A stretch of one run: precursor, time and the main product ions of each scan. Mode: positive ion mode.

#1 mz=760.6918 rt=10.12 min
355.2974 [47] 384.3265 [328] 386.3413 [50] 401.3533 [315] 665.5948 [999] 683.6046 [245] 701.6180 [479] 760.6865 [119]

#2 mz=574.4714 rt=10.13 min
100.1153 [90] 137.0605 [68] 154.0753 [64] 172.0970 [51] 521.4830 [88] 538.4388 [583] 556.4200 [91] 556.4551 [999] 556.4781 [227] 556.4888 [46] 556.5008 [91] 574.4698 [77]

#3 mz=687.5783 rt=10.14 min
105.0716 [132] 145.1047 [99] 223.0683 [93] 303.2318 [161] 321.2373 [130] 355.0663 [175] 384.3251 [303] 384.3433 [121] 385.3386 [142] 386.3486 [315] 387.3311 [121] 387.3558 [122] 388.3463 [143] 401.3541 [124] 402.3608 [145] 403.3560 [125] 404.3717 [114] 579.5079 [311] 597.5289 [768] 615.5125 [103] 615.5338 [103] 651.5699 [105] 651.6146 [105] 665.5958 [346] 667.6191 [200] 669.6160 [999] 670.6078 [201] 670.6773 [214]

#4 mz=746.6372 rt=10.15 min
355.3005 [48] 384.3264 [379] 401.3527 [342] 665.5957 [999] 683.6100 [286] 701.6159 [598]

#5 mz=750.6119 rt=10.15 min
86.0983 [124] 95.0862 [117] 231.1716 [162] 291.2278 [46] 355.2886 [50] 384.3319 [968] 386.3470 [210] 401.3413 [161] 566.4566 [64] 665.5479 [69] 665.5679 [207] 665.6102 [999] 733.5366 [687] 733.6002 [72] 746.5280 [146]

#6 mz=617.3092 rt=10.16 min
395.3687 [78] 411.3526 [457] 411.3744 [120] 412.3688 [999] 532.4106 [182] 564.4946 [140] 581.4972 [143] 617.3181 [294]

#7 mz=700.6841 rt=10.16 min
355.3007 [47] 384.3253 [487] 401.3519 [335] 665.5963 [999] 683.6066 [310]

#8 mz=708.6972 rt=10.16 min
355.3010 [82] 364.3528 [140] 381.3854 [277] 384.3204 [406] 384.3464 [96] 401.3514 [131] 640.4575 [62] 645.6227 [999] 663.6439 [657] 665.5519 [56] 665.5995 [246] 690.5709 [100]

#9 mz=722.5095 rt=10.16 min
100.1155 [45] 364.3526 [86] 381.3844 [396] 645.6318 [999] 663.6227 [184] 663.6458 [293] 687.4936 [63] 704.5019 [48] 705.5295 [48] 705.6439 [143] 708.5851 [96] 708.6177 [128] 722.5159 [154]

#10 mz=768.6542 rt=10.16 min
89.0608 [105] 127.1133 [189] 187.1127 [51] 311.2209 [197] 381.3882 [218] 386.3424 [219] 588.5073 [271] 645.6229 [94] 645.6493 [425] 681.6620 [194] 709.6661 [297] 722.5757 [999] 750.5463 [102] 750.5676 [305] 768.6612 [309]

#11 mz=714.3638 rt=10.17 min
100.1124 [97] 105.0726 [119] 145.0661 [116] 147.0827 [176] 163.0747 [357] 181.0868 [182] 249.0885 [92] 364.3638 [517] 381.3882 [999] 384.3305 [228] 386.3368 [228] 386.3535 [114] 645.6085 [442] 645.6343 [98] 645.6516 [147] 665.5810 [249] 665.6044 [374] 665.6566 [249] 669.6109 [150] 669.6346 [100] 678.5605 [101] 678.5993 [529] 678.6341 [252] 679.5291 [176] 683.5958 [101] 696.5634 [255] 696.6032 [281] 696.6523 [332]

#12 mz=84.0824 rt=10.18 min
41.0416 [523] 42.0364 [999] 43.0574 [235] 53.0060 [109] 68.0524 [66]

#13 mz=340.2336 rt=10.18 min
45.0376 [444] 73.0301 [999] 79.0540 [44] 80.0531 [44] 89.0608 [693] 101.0958 [246] 133.0622 [170] 133.0823 [367] 135.0893 [114] 145.1265 [620] 295.2066 [715]

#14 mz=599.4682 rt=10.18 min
314.2755 [62] 363.2935 [46] 411.3613 [999] 564.4722 [104] 581.5046 [66] 581.5613 [44] 599.4639 [181]

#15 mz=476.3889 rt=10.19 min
80.0502 [999] 121.0645 [199] 135.0811 [43] 161.0979 [68] 179.1760 [72] 397.3450 [234] 476.3937 [59]

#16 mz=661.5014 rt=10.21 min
291.1929 [100] 319.1959 [11] 566.4709 [14] 601.4319 [58] 601.4528 [137] 601.4888 [58] 608.4822 [29] 644.4568 [179] 644.5009 [60] 661.5051 [999]

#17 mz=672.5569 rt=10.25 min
165.0912 [438] 181.1175 [67] 181.1279 [52] 203.1381 [44] 282.2831 [78] 372.3289 [119] 373.3249 [156] 373.3419 [74] 384.3199 [60] 385.3224 [98] 389.3517 [76] 390.3546 [61] 390.3682 [46] 395.3683 [46] 409.3463 [70] 427.3573 [175] 429.3521 [48] 429.3745 [175] 600.5201 [75] 609.4612 [57] 609.4969 [813] 636.6003 [136] 637.5435 [175] 654.5934 [999] 672.5536 [150]

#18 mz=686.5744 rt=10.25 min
105.0692 [54] 165.0906 [138] 384.3244 [108] 385.3293 [241] 386.3410 [403] 387.3477 [299] 401.3544 [117] 402.3575 [93] 403.3701 [260] 404.3666 [187] 429.3644 [62] 609.4910 [278] 651.5145 [141] 667.6071 [52] 668.5892 [114] 668.6154 [999] 669.6309 [280]

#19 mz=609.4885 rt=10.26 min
111.0475 [44] 165.0900 [999] 177.0910 [65] 181.1229 [168] 203.1052 [109] 205.1229 [50] 217.1256 [67] 221.0803 [62] 258.2339 [45] 281.0538 [70] 334.2450 [203] 345.2056 [168] 352.2506 [104] 355.0614 [52] 355.0760 [183] 379.3031 [61] 427.3562 [108] 429.3813 [173] 555.4763 [49] 574.4513 [308] 574.4926 [67] 591.4833 [211] 591.5051 [76] 591.5515 [169] 592.4537 [228] 592.4827 [119] 609.4893 [454]

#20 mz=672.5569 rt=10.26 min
165.0922 [441] 205.1249 [46] 282.2759 [84] 357.2028 [52] 372.3221 [105] 373.3161 [74] 373.3365 [96] 384.3224 [89] 385.3285 [156] 389.3512 [99] 390.3480 [54] 401.3568 [46] 427.3575 [94] 429.3785 [113] 591.4953 [50] 609.4725 [341] 609.5043 [240] 636.5557 [46] 636.5769 [132] 636.6062 [86] 637.5638 [155] 654.5315 [123] 654.5967 [999]

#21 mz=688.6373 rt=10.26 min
105.0723 [46] 372.3270 [352] 384.3213 [258] 389.3481 [147] 401.3497 [134] 508.4681 [50] 639.5801 [73] 653.5942 [999] 670.5202 [100] 670.5655 [74] 671.6025 [327] 671.6455 [54] 688.6454 [237]

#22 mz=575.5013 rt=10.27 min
522.4800 [37] 540.4289 [37] 543.4375 [50] 575.4936 [999]

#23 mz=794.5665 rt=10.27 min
85.0675 [105] 99.1157 [28] 121.1021 [31] 163.1494 [27] 165.0906 [55] 169.1900 [56] 211.0964 [134] 229.1048 [43] 263.2343 [69] 335.2577 [234] 337.2716 [392] 339.2924 [131] 349.3354 [106] 351.3605 [107] 395.3746 [113] 465.3422 [31] 495.3926 [285] 597.4253 [70] 597.4599 [520] 597.4807 [450] 597.5145 [209] 615.4716 [176] 615.4963 [599] 722.5229 [268] 741.5923 [155] 777.5844 [40] 794.5603 [999]

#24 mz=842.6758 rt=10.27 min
125.0973 [66] 159.1159 [50] 213.1634 [29] 269.2065 [129] 319.2268 [70] 330.1718 [36] 387.3317 [116] 396.1811 [78] 421.3276 [81] 461.3154 [465] 461.3397 [338] 662.5818 [354] 662.6193 [709] 680.5750 [103] 680.6033 [77] 680.6339 [257] 724.5708 [106] 739.5282 [107] 750.5479 [296] 774.5723 [109] 789.5900 [111] 794.5748 [111] 807.5917 [419] 807.6241 [335] 807.6575 [56] 824.6106 [226] 825.5864 [311] 842.6674 [999]

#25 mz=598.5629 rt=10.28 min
95.0903 [103] 97.1028 [138] 107.0878 [109] 109.1048 [73] 123.1176 [117] 135.1224 [82] 141.0919 [125] 151.1441 [173] 299.2697 [121] 311.2594 [495] 409.3566 [284] 411.3652 [142] 562.5056 [166] 562.5493 [958] 562.5737 [999] 563.4548 [292] 563.4957 [500] 580.5466 [888] 580.5721 [254] 580.5865 [507]

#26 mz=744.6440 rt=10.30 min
259.2417 [56] 270.2403 [47] 276.2700 [356] 288.2525 [85] 381.3518 [41] 384.3083 [46] 384.3279 [150] 386.3386 [231] 397.3499 [46] 401.3566 [140] 403.3717 [125] 528.4760 [44] 534.5052 [56] 546.4896 [274] 548.5017 [74] 564.4974 [331] 582.5043 [61] 663.5166 [41] 663.5939 [52] 667.6093 [859] 685.6196 [310] 685.6533 [80] 708.6492 [51] 709.5464 [51] 709.5864 [68] 726.5480 [999] 727.5611 [46] 744.6502 [107]

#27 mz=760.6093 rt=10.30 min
384.3264 [359] 401.3539 [278] 498.3697 [72] 665.5943 [999] 683.5996 [269] 701.6168 [585] 760.6059 [674]

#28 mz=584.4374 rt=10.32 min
67.0559 [71] 81.0734 [44] 93.0700 [75] 109.0994 [61] 133.0720 [67] 137.1343 [45] 145.1044 [70] 163.0734 [74] 181.0812 [52] 302.2467 [101] 411.3563 [235] 411.3783 [157] 412.3659 [999] 548.5439 [317] 549.4203 [181] 549.4445 [91] 549.4632 [317] 549.4932 [181] 549.5363 [227] 566.4799 [575] 566.5249 [322] 567.4572 [92]

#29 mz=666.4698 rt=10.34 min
100.1112 [118] 264.2620 [61] 282.2779 [84] 364.3591 [60] 381.3821 [244] 382.3799 [201] 383.3963 [80] 383.4181 [49] 384.3354 [86] 384.3974 [264] 385.3230 [203] 411.3553 [89] 439.1898 [98] 607.3635 [77] 630.5809 [86] 647.6422 [48] 648.6003 [319] 648.6470 [999] 649.5504 [64]

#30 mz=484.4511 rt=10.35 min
74.0970 [999] 101.0600 [401] 107.0841 [69] 153.0909 [41] 177.1158 [178] 467.3512 [361]

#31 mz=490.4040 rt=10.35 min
80.0514 [999] 121.0652 [272] 135.0816 [44] 193.1967 [49] 313.2526 [47] 411.3647 [331]

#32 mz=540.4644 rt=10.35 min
60.0476 [20] 81.0688 [34] 95.0517 [37] 99.0457 [25] 126.0876 [29] 127.0808 [29] 129.0990 [14] 130.1586 [87] 133.0869 [44] 138.0937 [142] 139.0758 [45] 156.0947 [32] 174.1125 [17] 522.4418 [145] 522.4639 [73] 522.4869 [232] 540.4619 [999]

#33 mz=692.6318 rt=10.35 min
121.0669 [325] 142.0801 [45] 179.1701 [68] 203.1440 [54] 215.1403 [56] 257.1935 [41] 411.3682 [999] 530.4756 [233] 692.6222 [100]

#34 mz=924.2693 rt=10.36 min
73.0486 [46] 121.0641 [47] 221.0847 [62] 223.0636 [88] 266.9980 [165] 281.0497 [247] 297.0840 [90] 341.0143 [427] 355.0667 [999] 371.1013 [681] 411.3600 [104] 429.0864 [720] 445.1194 [350] 503.1065 [148] 519.1433 [153] 889.2397 [188] 924.2719 [945]

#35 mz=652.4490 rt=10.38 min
81.0686 [46] 327.0655 [46] 327.0867 [69] 339.2826 [117] 353.2675 [48] 383.1456 [244] 439.1977 [400] 495.2610 [999] 495.2885 [170] 551.3113 [187] 551.3311 [589] 607.3535 [47] 607.3865 [915] 617.5157 [656] 617.5515 [111] 634.6202 [48] 652.4463 [349]

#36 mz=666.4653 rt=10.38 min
60.0832 [44] 100.1146 [63] 365.3550 [40] 381.3838 [142] 382.3922 [120] 383.1429 [45] 383.3938 [79] 384.3368 [56] 384.4032 [135] 385.3340 [94] 411.3660 [58] 439.2099 [233] 495.2579 [324] 495.2796 [115] 551.3228 [270] 607.3780 [197] 607.4026 [250] 648.5190 [78] 648.6059 [178] 648.6495 [999] 666.4691 [614]

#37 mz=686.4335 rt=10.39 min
80.0501 [167] 105.0710 [55] 356.2983 [41] 384.3268 [99] 385.3325 [163] 386.3430 [250] 387.3446 [318] 401.3501 [96] 402.3464 [55] 402.3651 [47] 403.3654 [141] 404.3695 [114] 495.2631 [83] 551.3311 [73] 607.3982 [87] 668.5352 [41] 668.6147 [999] 669.6230 [94] 669.6508 [50]

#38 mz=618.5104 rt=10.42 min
133.0995 [54] 145.1001 [53] 201.1118 [62] 334.2304 [43] 350.2376 [88] 395.3647 [999] 600.4590 [115]

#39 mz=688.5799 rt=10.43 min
105.0702 [41] 384.3286 [79] 385.3370 [107] 386.3409 [131] 387.3473 [231] 388.3499 [193] 389.3479 [140] 402.3549 [68] 403.3527 [57] 404.3696 [134] 405.3762 [50] 547.4735 [588] 668.6198 [54] 670.6219 [999] 671.6294 [40] 688.5737 [178]

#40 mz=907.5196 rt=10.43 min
414.3256 [71] 541.1994 [41] 553.2079 [55] 569.1970 [771] 569.5134 [42] 597.1907 [207] 597.2159 [43] 600.2261 [43] 628.1965 [234] 628.2211 [110] 629.2252 [870] 725.6115 [47] 907.5249 [999]

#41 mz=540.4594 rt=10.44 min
60.0848 [15] 93.0668 [10] 138.0909 [35] 147.0695 [36] 156.1035 [50] 238.2431 [31] 250.2443 [118] 250.2592 [78] 283.0451 [92] 283.0701 [33] 284.0560 [50] 285.0543 [17] 417.0481 [81] 522.4465 [45] 522.4688 [238] 522.4976 [203] 540.4563 [999]

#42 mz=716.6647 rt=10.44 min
358.3143 [45] 384.3269 [283] 386.3405 [305] 387.3436 [67] 401.3510 [238] 403.3628 [175] 536.4964 [137] 536.5142 [89] 554.5182 [226] 639.5685 [67] 639.6056 [75] 657.5884 [68] 667.6085 [999] 668.6166 [47] 685.6163 [239] 685.6505 [50] 688.6245 [97] 698.6263 [62] 699.5972 [94] 716.6624 [71]

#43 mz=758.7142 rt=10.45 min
74.0984 [361] 105.0691 [32] 297.2172 [48] 384.3269 [256] 386.3449 [517] 403.3655 [104] 403.3823 [59] 411.3625 [35] 667.6182 [771] 685.6237 [306] 758.7164 [999]

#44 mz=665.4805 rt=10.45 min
100.1122 [75] 364.3571 [63] 366.3718 [54] 381.3839 [184] 383.3988 [259] 474.3110 [146] 530.3727 [119] 586.4354 [225] 647.6399 [999]

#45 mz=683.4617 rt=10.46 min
100.1117 [65] 355.3007 [67] 364.3560 [54] 365.3587 [80] 366.3649 [67] 381.3813 [210] 382.3835 [210] 383.3963 [235] 384.3243 [365] 386.3443 [74] 401.3488 [206] 474.3103 [104] 646.6384 [77] 647.6409 [920] 665.5947 [999]

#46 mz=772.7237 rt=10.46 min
88.1131 [171] 292.2614 [112] 296.1030 [48] 364.3637 [54] 382.3725 [55] 384.3242 [238] 386.3362 [55] 386.3559 [147] 393.3552 [56] 401.3570 [112] 403.3695 [300] 592.5023 [46] 592.5300 [194] 647.6201 [95] 647.6473 [95] 667.6187 [999] 667.6713 [48] 685.6279 [441] 687.6119 [172] 687.6587 [258] 737.5259 [127] 737.6545 [76] 754.5604 [77] 754.5948 [51] 754.6078 [77] 754.6651 [77]

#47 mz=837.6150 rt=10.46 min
235.1572 [59] 252.1831 [84] 401.3498 [65] 530.3765 [257] 586.4389 [999] 666.6024 [61] 669.6363 [137] 707.5876 [47]

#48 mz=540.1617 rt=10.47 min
73.0482 [112] 147.0662 [308] 148.0675 [100] 149.0642 [83] 207.0299 [53] 221.0877 [89] 223.0807 [80] 225.0615 [62] 248.9932 [67] 265.0238 [197] 267.0072 [92] 281.0508 [632] 282.0544 [195] 283.0492 [999] 284.0506 [364] 285.0487 [448] 326.9648 [170] 328.9558 [77] 328.9703 [77] 330.9665 [206] 343.0154 [61] 345.0137 [84] 417.0362 [95] 418.0301 [55] 419.0319 [224] 507.0991 [403] 523.1243 [216] 540.1611 [238]

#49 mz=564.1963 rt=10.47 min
46.0674 [578] 117.0933 [76] 283.0573 [999] 284.0420 [177] 330.9685 [64]

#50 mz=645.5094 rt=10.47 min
306.1311 [62] 362.1891 [120] 418.2314 [111] 418.2496 [199] 474.3132 [737] 530.3718 [493] 586.4396 [999] 645.5186 [76]

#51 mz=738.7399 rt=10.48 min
74.0978 [54] 381.3817 [93] 383.3940 [85] 647.6415 [999] 665.6509 [732] 738.7488 [67]

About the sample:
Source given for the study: unidentified soil organisms
Instrument: TripleTOF 5600
Material: soil
Method: positive mode, TripleTOF 5600
Project: Nitrogen deposition soil samples
